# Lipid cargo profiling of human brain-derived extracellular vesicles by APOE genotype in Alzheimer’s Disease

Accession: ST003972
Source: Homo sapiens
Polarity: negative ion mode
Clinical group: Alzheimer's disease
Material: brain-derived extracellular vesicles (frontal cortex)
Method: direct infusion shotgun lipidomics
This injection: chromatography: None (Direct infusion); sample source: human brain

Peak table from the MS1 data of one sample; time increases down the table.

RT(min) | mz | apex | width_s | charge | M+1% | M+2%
0.03 | 786.854 | 9.9e4 | 6 | - | - | -
0.03 | 739.512 | 9.3e4 | 4 | - | - | -
0.03 | 870.931 | 8.9e4 | 9 | - | - | -
0.03 | 793.561 | 8.8e4 | 5 | - | - | -
0.03 | 875.614 | 8.6e4 | 14 | - | - | -
0.03 | 781.539 | 7.9e4 | 2 | - | - | -
0.03 | 853.511 | 7.9e4 | 3 | - | - | -
0.03 | 737.999 | 7.2e4 | 3 | - | - | -
0.03 | 842.554 | 6.3e4 | 2 | - | - | -
0.04 | 799.534 | 9.1e4 | 4 | - | - | -
0.04 | 762.508 | 8.4e4 | 12 | - | - | -
0.04 | 860.676 | 8.3e4 | 3 | - | - | -
0.04 | 867.934 | 6.4e4 | 4 | - | - | -
0.05 | 819.538 | 1.3e5 | 63 | - | - | -
0.05 | 949.531 | 1.2e5 | 21 | - | - | -
0.05 | 754.578 | 1.2e5 | 6 | - | - | -
0.05 | 865.576 | 1.0e5 | 87 | - | - | -
0.05 | 743.444 | 9.4e4 | 4 | - | - | -
0.05 | 643.449 | 9.0e4 | 7 | - | - | -
0.05 | 896.567 | 8.5e4 | 11 | - | - | -
0.05 | 560.456 | 8.1e4 | 5 | - | - | -
0.05 | 874.584 | 7.5e4 | 4 | - | - | -
0.05 | 919.677 | 6.8e4 | 7 | - | - | -
0.06 | 821.519 | 9.9e4 | 33 | - | - | -
0.06 | 847.664 | 9.6e4 | 27 | - | - | -
0.06 | 986.919 | 9.6e4 | 7 | - | - | -
0.06 | 726.947 | 6.3e4 | 5 | - | - | -
0.06 | 691.947 | 6.3e4 | 7 | - | - | -
0.07 | 765.528 | 7.9e4 | 3 | - | - | -
0.07 | 784.514 | 7.6e4 | 11 | - | - | -
0.07 | 622.373 | 7.1e4 | 4 | - | - | -
0.08 | 608.321 | 6.8e4 | 6 | - | - | -
0.09 | 770.938 | 1.0e5 | 4 | - | - | -
0.09 | 650.944 | 1.0e5 | 5 | - | - | -
0.09 | 606.379 | 7.8e4 | 5 | - | - | -
0.10 | 804.541 | 1.2e5 | 48 | - | - | -
0.10 | 610.453 | 9.2e4 | 5 | - | - | -
0.10 | 769.519 | 8.5e4 | 10 | - | - | -
0.10 | 970.923 | 8.2e4 | 6 | - | - | -
0.10 | 793.440 | 7.7e4 | 7 | - | - | -
